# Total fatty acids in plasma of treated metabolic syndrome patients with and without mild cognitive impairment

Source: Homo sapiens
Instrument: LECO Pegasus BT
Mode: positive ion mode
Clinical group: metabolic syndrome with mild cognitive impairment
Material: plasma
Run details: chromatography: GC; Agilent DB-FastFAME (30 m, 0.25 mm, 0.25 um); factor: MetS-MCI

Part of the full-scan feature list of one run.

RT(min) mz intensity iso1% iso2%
4.14 74.0 3.7e5 - -
10.42 55.1 7.4e3 - -
10.42 69.1 5.2e3 - -
13.28 55.1 1.3e3 - -
14.44 67.1 8.0e3 - -
19.10 79.1 6.2e1 - -
19.15 67.0 1.0e2 - -
22.29 79.1 1.4e2 - -
